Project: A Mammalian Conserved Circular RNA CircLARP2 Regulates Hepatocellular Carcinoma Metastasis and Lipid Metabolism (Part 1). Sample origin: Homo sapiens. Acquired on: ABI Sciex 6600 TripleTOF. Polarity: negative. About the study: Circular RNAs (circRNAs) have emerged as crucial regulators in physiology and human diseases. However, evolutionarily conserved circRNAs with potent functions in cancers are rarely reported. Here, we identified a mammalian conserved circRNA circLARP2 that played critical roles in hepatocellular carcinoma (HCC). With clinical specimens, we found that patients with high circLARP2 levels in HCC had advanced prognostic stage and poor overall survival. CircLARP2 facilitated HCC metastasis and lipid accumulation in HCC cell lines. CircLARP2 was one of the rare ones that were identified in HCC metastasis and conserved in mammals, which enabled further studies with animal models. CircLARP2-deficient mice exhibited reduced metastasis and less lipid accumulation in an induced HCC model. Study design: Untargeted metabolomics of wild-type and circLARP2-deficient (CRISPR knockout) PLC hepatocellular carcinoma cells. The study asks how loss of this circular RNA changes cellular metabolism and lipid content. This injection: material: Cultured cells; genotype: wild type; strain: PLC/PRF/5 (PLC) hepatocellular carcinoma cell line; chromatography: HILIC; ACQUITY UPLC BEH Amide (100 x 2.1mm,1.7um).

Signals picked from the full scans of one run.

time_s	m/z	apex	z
374	336.9428	1.4e5	-
374	303.9143	1.4e5	-
374	1063.4500	1.3e5	-
374	207.9313	1.1e5	-
374	620.8595	1.0e5	-
374	306.9382	1.0e5	-
374	334.8987	1.0e5	-
374	384.8752	9.9e4	-
375	293.1765	2.4e5	-
375	339.2009	2.4e5	-
375	399.3239	1.7e5	-
375	262.9379	1.6e5	-
375	236.1057	1.4e5	-
375	631.4839	1.1e5	-
375	297.1538	1.0e5	-
375	246.9370	9.2e4	-
377	481.2111	7.2e5	1
377	549.1986	6.2e5	1
377	555.2155	3.9e5	1
377	691.5054	3.7e5	1
377	474.1936	3.4e5	1
377	623.2032	2.2e5	-
377	685.1740	1.9e5	-
377	397.2457	1.8e5	-
377	691.1913	1.5e5	-
377	562.3892	1.2e5	-
377	210.9497	1.1e5	-
377	226.9279	9.9e4	-
377	620.6010	9.6e4	-
378	419.2403	8.1e5	1
378	589.5194	5.8e5	1
378	487.2282	5.0e5	1
378	617.1864	4.0e5	1
378	657.5074	3.6e5	1
378	543.1818	2.6e5	-
378	445.2401	2.6e5	-
378	474.3638	2.6e5	1
378	611.1691	2.1e5	-
378	329.2709	1.9e5	-
378	238.9321	1.8e5	-
